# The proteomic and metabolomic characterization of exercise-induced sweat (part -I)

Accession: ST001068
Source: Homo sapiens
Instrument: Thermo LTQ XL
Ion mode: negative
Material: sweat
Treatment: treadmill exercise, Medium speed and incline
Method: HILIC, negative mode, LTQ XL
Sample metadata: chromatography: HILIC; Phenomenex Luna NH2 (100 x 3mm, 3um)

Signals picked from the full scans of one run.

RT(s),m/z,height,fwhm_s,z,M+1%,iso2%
188,129.056,2.3e4,2,-,-,-
188,257.070,6.0e4,4,-,-,-
189,193.054,3.7e4,5,-,-,-
203,128.960,3.6e4,7,-,-,-
203,129.056,3.0e4,4,-,-,-
203,247.041,5.3e4,5,-,-,-
205,193.054,4.7e4,12,-,-,-
207,129.039,3.3e4,4,-,-,-
208,154.058,8.7e4,6,-,-,-
208,128.960,3.3e4,2,-,-,-
211,129.039,2.5e4,3,-,-,-
212,186.814,2.8e4,2,-,-,-
216,129.039,4.4e4,3,-,-,-
222,247.042,7.7e4,2,-,-,-
223,257.070,1.4e5,4,-,-,-
223,193.055,6.7e4,6,-,-,-
224,100.961,4.6e4,25,-,-,-
225,186.803,2.7e4,3,-,-,-
226,116.072,2.8e4,3,-,-,-
226,185.057,2.3e4,2,-,-,-
230,129.056,2.7e4,6,-,-,-
233,214.919,3.4e4,5,-,-,-
236,186.798,2.5e4,1,-,-,-
236,172.986,3.4e4,3,-,-,-
238,215.068,8.2e4,3,-,-,-
240,130.958,2.9e5,22,-,-,-
241,214.919,4.7e4,11,-,-,-
241,296.883,1.5e5,17,-,-,-
241,380.845,5.6e4,7,-,-,-
242,128.960,4.1e6,22,1,2,-
242,212.922,3.2e5,19,-,-,-
242,118.931,2.8e4,2,-,-,-
242,172.986,4.6e4,5,-,-,-
247,118.931,2.6e4,2,-,-,-
248,298.882,2.7e4,2,-,-,-
251,137.036,4.7e4,29,-,-,-
255,186.817,3.0e4,3,-,-,-
256,274.056,6.0e4,6,-,-,-
259,186.801,3.5e4,3,-,-,-
259,264.030,2.8e4,1,-,-,-
260,129.056,2.9e4,3,-,-,-
261,257.070,2.4e4,2,-,-,-
261,129.963,2.2e4,2,-,-,-
268,121.030,2.1e4,2,-,-,-
270,129.056,2.3e4,5,-,-,-
276,121.030,3.5e4,1,-,-,-
278,186.784,2.5e4,2,-,-,-
280,196.947,2.8e4,2,-,-,-
282,157.012,7.7e4,9,-,-,-
284,180.973,1.4e6,12,-,-,-
284,520.911,6.8e4,3,-,-,-
284,112.986,1.1e7,13,1,2,-
284,181.977,5.4e4,9,-,-,-
285,452.923,1.2e5,8,-,-,-
285,114.990,8.9e4,9,-,-,-
285,248.961,9.0e5,10,-,-,-
285,316.948,3.6e5,9,-,-,-
285,384.936,1.7e5,9,-,-,-
286,112.974,4.3e4,2,-,-,-
286,520.917,4.9e4,1,-,-,-
286,113.001,4.1e4,2,-,-,-
287,186.789,3.0e4,1,-,-,-
287,520.910,4.7e4,1,-,-,-
288,520.914,4.2e4,2,-,-,-
291,186.799,3.8e4,1,-,-,-
293,181.978,2.5e4,1,-,-,-
293,137.036,3.3e4,2,-,-,-
294,129.056,2.6e4,2,-,-,-
302,121.030,2.7e4,2,-,-,-
306,137.036,3.6e4,7,-,-,-
307,128.960,1.4e5,35,-,-,-
311,186.815,2.8e4,2,-,-,-
313,186.820,2.2e4,1,-,-,-
313,121.030,2.8e4,1,-,-,-
315,257.070,3.0e4,3,-,-,-
315,186.039,3.6e4,4,-,-,-
316,186.807,3.0e4,2,-,-,-
318,137.036,3.3e4,4,-,-,-
320,113.990,2.8e4,2,-,-,-
321,257.070,3.0e4,3,-,-,-
322,186.818,2.8e4,1,-,-,-
323,186.811,2.5e4,2,-,-,-
324,137.010,2.4e4,1,-,-,-
325,129.056,3.1e4,3,-,-,-
326,121.030,1.9e4,2,-,-,-
328,180.974,3.1e4,1,-,-,-
328,257.070,1.1e5,5,-,-,-
328,186.039,3.8e4,4,-,-,-
329,118.051,4.1e5,18,-,-,-
329,123.062,1.4e5,15,-,-,-
329,175.042,2.0e4,2,-,-,-
329,193.054,7.1e4,4,-,-,-
330,121.030,2.7e4,3,-,-,-
332,180.974,3.1e4,3,-,-,-
335,186.809,2.9e4,5,-,-,-
335,137.036,2.7e4,2,-,-,-
340,186.789,3.2e4,2,-,-,-
342,257.071,2.4e4,2,-,-,-
344,137.036,2.8e4,2,-,-,-
347,172.023,1.4e5,6,-,-,-
348,231.060,5.6e4,4,-,-,-
349,104.036,6.0e6,4,1,3,-
349,108.043,3.6e5,4,-,-,-
349,150.041,1.1e5,3,-,-,-
349,113.036,2.9e4,2,-,-,-
349,131.047,3.5e5,4,-,-,-
349,199.033,3.2e4,1,-,-,-
351,145.063,7.3e4,3,-,-,-
352,129.056,2.7e4,1,-,-,-
352,121.030,2.7e4,3,-,-,-
353,128.036,9.6e4,3,-,-,-
356,121.030,2.9e4,4,-,-,-
357,257.069,5.6e4,5,-,-,-
357,180.974,2.5e4,2,-,-,-
358,100.961,2.4e4,2,-,-,-
358,137.036,3.4e4,12,-,-,-
361,137.036,2.5e4,2,-,-,-
363,180.974,2.5e4,3,-,-,-
367,129.056,2.5e4,3,-,-,-
368,123.062,3.2e4,7,-,-,-
369,108.043,3.2e4,2,-,-,-
369,137.036,2.8e4,2,-,-,-
371,129.056,3.7e4,1,-,-,-
371,186.821,2.8e4,3,-,-,-
372,121.030,3.0e4,4,-,-,-
373,108.043,2.1e4,2,-,-,-
373,186.815,2.9e4,2,-,-,-
373,129.056,2.5e4,1,-,-,-
374,174.041,5.2e4,2,-,-,-
379,121.030,3.0e4,3,-,-,-
379,242.077,4.2e4,4,-,-,-
380,123.062,3.5e4,2,-,-,-
380,349.185,1.7e5,2,-,-,-
380,174.089,3.0e6,3,1,6,-
380,131.083,2.5e5,3,-,-,-
380,220.094,1.3e5,2,-,-,-
381,186.793,2.3e4,1,-,-,-
384,175.073,7.3e4,4,-,-,-
384,123.062,2.6e4,3,-,-,-
385,121.030,2.8e4,3,-,-,-
387,186.809,4.2e4,2,-,-,-
387,191.021,5.8e4,2,-,-,-
388,152.060,1.8e6,2,-,-,-
388,146.046,1.3e6,2,1,6,-
388,134.050,1.1e5,2,-,-,-
388,151.057,7.5e4,2,-,-,-
388,129.056,3.0e4,2,-,-,-
388,128.036,1.3e5,3,-,-,-
388,121.030,3.1e4,4,-,-,-
389,123.062,3.0e4,3,-,-,-
390,191.067,2.5e4,2,-,-,-
392,222.051,2.9e4,3,-,-,-
392,129.056,2.6e4,1,-,-,-
393,154.063,1.9e6,4,1,7,-
393,163.074,5.7e5,4,-,-,-
393,309.132,5.1e4,3,-,-,-
393,318.145,2.8e4,1,-,-,-
394,121.031,2.3e4,1,-,-,-
395,166.015,2.9e4,1,-,-,-
395,186.821,2.7e4,2,-,-,-
396,137.041,1.3e6,3,-,-,-
396,136.039,3.2e4,2,-,-,-
397,132.031,2.6e6,3,1,4,-
397,115.004,5.7e4,2,-,-,-
397,191.020,4.4e4,2,-,-,-
398,100.962,2.4e4,3,-,-,-
399,186.821,3.0e4,2,-,-,-
399,129.056,3.0e4,6,-,-,-
400,161.057,1.1e5,2,-,-,-
400,131.047,5.8e4,2,-,-,-
401,123.062,3.3e4,3,-,-,-
404,164.949,2.5e4,1,-,-,-
404,194.928,7.4e5,2,-,-,-
404,196.924,6.4e4,1,-,-,-
407,191.021,3.9e4,2,-,-,-
410,203.068,5.0e4,2,-,-,-
413,186.801,2.9e4,5,-,-,-
415,123.062,2.3e4,2,-,-,-
417,129.056,3.2e4,4,-,-,-
417,166.015,2.8e4,2,-,-,-
417,121.030,3.4e4,8,-,-,-
418,118.051,8.4e4,5,-,-,-
422,186.790,2.1e4,1,-,-,-
423,129.056,2.7e4,1,-,-,-
425,186.802,2.9e4,3,-,-,-
425,129.056,2.2e4,1,-,-,-
426,258.056,2.7e4,2,-,-,-
428,121.030,2.9e4,4,-,-,-
429,129.056,2.6e4,1,-,-,-
430,108.043,2.0e4,1,-,-,-
433,173.105,1.1e6,3,1,7,-
433,229.119,2.9e5,3,-,-,-
433,183.113,6.3e5,3,-,-,-
433,219.110,4.4e5,3,-,-,-
433,186.793,2.6e4,2,-,-,-
433,121.030,3.5e4,2,-,-,-
434,247.031,3.0e5,3,-,-,-
434,129.056,3.0e4,4,-,-,-
437,225.099,4.2e4,3,-,-,-
440,128.960,6.7e4,3,-,-,-
441,186.804,2.6e4,2,-,-,-
442,241.095,5.3e4,6,-,-,-
445,129.056,2.3e4,4,-,-,-
445,121.030,3.4e4,2,-,-,-
446,154.063,5.2e4,6,-,-,-
446,283.105,7.5e4,2,-,-,-
450,129.056,2.6e4,3,-,-,-
453,211.084,6.7e4,3,-,-,-
454,121.030,3.0e4,12,-,-,-
457,108.043,1.7e4,2,-,-,-
460,129.056,3.3e4,3,-,-,-
461,186.817,2.7e4,2,-,-,-
462,121.030,3.6e4,5,-,-,-
470,129.056,2.4e4,3,-,-,-
475,129.056,2.6e4,4,-,-,-
479,129.056,2.8e4,3,-,-,-
481,121.030,2.9e4,11,-,-,-
486,128.036,3.3e4,11,-,-,-
488,160.977,5.4e4,6,-,-,-
488,158.979,3.6e5,9,-,-,-
488,129.056,2.4e4,4,-,-,-
489,114.989,5.3e4,6,-,-,-
490,121.030,2.5e4,8,-,-,-
491,159.980,4.1e4,9,-,-,-
494,128.036,3.1e4,4,-,-,-
494,186.784,2.0e4,3,-,-,-
495,129.056,2.6e4,1,-,-,-
498,109.041,2.4e4,2,-,-,-
499,186.802,3.1e4,2,-,-,-
500,128.036,2.5e4,2,-,-,-
501,129.056,2.2e4,1,-,-,-
506,129.056,2.7e4,2,-,-,-
510,100.961,2.0e4,4,-,-,-
510,129.056,2.5e4,2,-,-,-
511,118.051,4.8e4,7,-,-,-
511,128.036,3.0e4,4,-,-,-
514,118.051,4.0e4,37,-,-,-
514,186.815,3.2e4,2,-,-,-
516,128.036,3.0e4,14,-,-,-
516,129.056,1.8e4,1,-,-,-
517,158.979,2.7e4,2,-,-,-
517,186.800,2.6e4,2,-,-,-
518,109.041,3.0e4,5,-,-,-
521,136.052,2.2e4,2,-,-,-
524,121.030,3.2e4,4,-,-,-
525,109.041,2.1e4,2,-,-,-
529,109.041,2.8e4,3,-,-,-
532,128.036,3.0e4,18,-,-,-
533,100.961,2.1e4,2,-,-,-
534,186.794,2.7e4,2,-,-,-
536,186.804,2.3e4,2,-,-,-
539,186.803,2.8e4,2,-,-,-
540,121.030,3.5e4,3,-,-,-
541,100.961,2.3e4,2,-,-,-
545,186.814,2.3e4,2,-,-,-
546,129.056,2.2e4,3,-,-,-
549,109.041,2.3e4,2,-,-,-
549,107.025,2.0e4,2,-,-,-
551,136.052,2.4e4,2,-,-,-
552,118.051,2.6e4,2,-,-,-
553,186.801,3.2e4,3,-,-,-
553,109.041,2.4e4,4,-,-,-
554,129.056,2.1e4,3,-,-,-
554,118.052,2.3e4,1,-,-,-
555,136.052,1.9e4,2,-,-,-
558,121.030,3.4e4,21,-,-,-
559,109.041,2.2e4,5,-,-,-
559,136.053,2.0e4,2,-,-,-
560,118.051,3.1e4,6,-,-,-
562,186.806,2.6e4,2,-,-,-
565,128.036,2.1e4,4,-,-,-
566,109.041,3.3e4,6,-,-,-
568,107.026,2.1e4,2,-,-,-
568,136.052,1.9e4,5,-,-,-
569,129.056,3.3e4,2,-,-,-
572,136.052,2.4e4,2,-,-,-
574,186.830,1.8e4,2,-,-,-
579,186.810,2.4e4,2,-,-,-
581,109.041,3.1e4,14,-,-,-
581,186.816,3.0e4,2,-,-,-
582,118.051,3.0e4,12,-,-,-
582,128.036,2.3e4,4,-,-,-
582,136.052,1.9e4,2,-,-,-
584,186.802,2.7e4,2,-,-,-
585,107.026,1.4e4,2,-,-,-
585,109.041,2.4e4,2,-,-,-
586,107.045,2.5e4,5,-,-,-
588,186.803,2.5e4,2,-,-,-
589,128.036,2.2e4,3,-,-,-
592,186.803,2.7e4,2,-,-,-
592,129.056,2.4e4,6,-,-,-
595,186.810,2.6e4,2,-,-,-
598,129.056,2.3e4,4,-,-,-
598,134.036,2.1e4,3,-,-,-
600,118.051,3.3e4,11,-,-,-
600,107.045,2.8e4,2,-,-,-
600,107.025,1.9e4,2,-,-,-
601,100.961,2.1e4,2,-,-,-
601,136.052,2.6e4,2,-,-,-
604,107.045,2.4e4,3,-,-,-
605,107.026,1.9e4,3,-,-,-
608,121.030,3.6e4,19,-,-,-
611,129.056,2.4e4,2,-,-,-
612,118.051,2.9e4,3,-,-,-
613,107.045,2.5e4,4,-,-,-
613,145.053,1.8e4,4,-,-,-
613,129.056,2.6e4,6,-,-,-
615,120.058,1.9e4,1,-,-,-
616,114.020,1.6e4,2,-,-,-
617,145.052,2.0e4,3,-,-,-
617,186.795,1.9e4,3,-,-,-
617,135.030,3.2e4,18,-,-,-
619,134.036,2.8e4,4,-,-,-
622,134.037,2.4e4,3,-,-,-
622,186.799,3.0e4,2,-,-,-
623,186.823,2.1e4,2,-,-,-
623,120.057,1.9e4,2,-,-,-
623,145.053,2.8e4,6,-,-,-
625,118.051,3.1e4,17,-,-,-
626,122.037,1.8e4,1,-,-,-
626,135.030,3.4e4,8,-,-,-
626,128.036,2.3e4,2,-,-,-
631,129.056,2.1e4,5,-,-,-
635,122.037,2.8e4,2,-,-,-
635,186.808,2.7e4,2,-,-,-
636,134.036,2.4e4,8,-,-,-
637,114.020,2.6e4,6,-,-,-
638,135.031,3.2e4,8,-,-,-
640,146.962,9.3e4,12,-,-,-
640,122.037,2.5e4,3,-,-,-
640,304.915,1.0e5,10,-,-,-
641,178.949,3.9e4,12,-,-,-
641,134.037,3.2e4,6,-,-,-
641,145.052,3.1e4,10,-,-,-
641,118.052,1.7e4,1,-,-,-
642,174.957,1.9e6,15,1,4,2
642,130.967,4.7e4,12,-,-,-
643,154.934,2.6e4,1,-,-,-
644,176.960,2.3e4,3,-,-,-
644,120.058,1.7e4,2,-,-,-
644,128.036,2.0e4,3,-,-,-
647,108.021,1.7e4,2,-,-,-
647,170.833,1.7e4,2,-,-,-
648,118.051,2.2e4,2,-,-,-
649,134.037,2.4e4,2,-,-,-
649,122.037,1.9e4,1,-,-,-
649,135.031,2.8e4,11,-,-,-
649,170.834,1.9e4,2,-,-,-
649,120.057,2.6e4,3,-,-,-
653,145.053,1.8e4,2,-,-,-
653,129.057,2.0e4,2,-,-,-
655,135.031,3.1e4,10,-,-,-
655,125.037,2.2e4,3,-,-,-
655,129.032,1.4e4,2,-,-,-
656,123.020,2.5e4,4,-,-,-
658,128.036,2.1e4,2,-,-,-
658,129.056,1.6e4,2,-,-,-
658,107.045,4.0e4,8,-,-,-
660,130.967,2.0e4,2,-,-,-
661,120.057,2.1e4,2,-,-,-
662,125.036,2.1e4,1,-,-,-
662,108.021,2.3e4,2,-,-,-
663,122.037,2.6e4,5,-,-,-
664,175.960,2.3e4,2,-,-,-
667,135.031,2.9e4,5,-,-,-
668,106.042,7.2e5,79,-,-,-
668,120.057,2.7e4,5,-,-,-
668,134.037,3.6e4,6,-,-,-
668,129.056,2.1e4,3,-,-,-
668,110.037,1.9e4,3,-,-,-
668,123.021,1.8e4,2,-,-,-
671,186.812,2.6e4,2,-,-,-
672,186.800,2.4e4,4,-,-,-
674,145.052,2.1e4,3,-,-,-
674,129.056,1.9e4,5,-,-,-
674,186.805,2.5e4,3,-,-,-
674,107.026,5.2e4,14,-,-,-
674,111.020,2.5e4,5,-,-,-
674,125.036,2.2e4,2,-,-,-
675,120.057,2.2e4,3,-,-,-
676,123.021,2.0e4,2,-,-,-
678,136.052,5.2e4,19,-,-,-
678,135.030,3.0e4,7,-,-,-
680,114.020,3.0e4,22,-,-,-
680,186.821,2.1e4,2,-,-,-
681,122.037,2.4e4,2,-,-,-
681,120.057,2.6e4,6,-,-,-
682,129.056,2.5e4,2,-,-,-
682,111.020,2.1e4,4,-,-,-
682,108.021,1.4e4,2,-,-,-
685,135.030,2.2e4,3,-,-,-
686,145.052,2.1e4,1,-,-,-
689,120.057,2.0e4,2,-,-,-
689,111.021,2.6e4,6,-,-,-
690,122.037,2.5e4,11,-,-,-
691,109.041,5.6e4,13,-,-,-
691,145.052,2.4e4,10,-,-,-
691,123.021,1.6e4,4,-,-,-
692,129.056,1.8e4,3,-,-,-
693,128.960,4.1e4,9,-,-,-
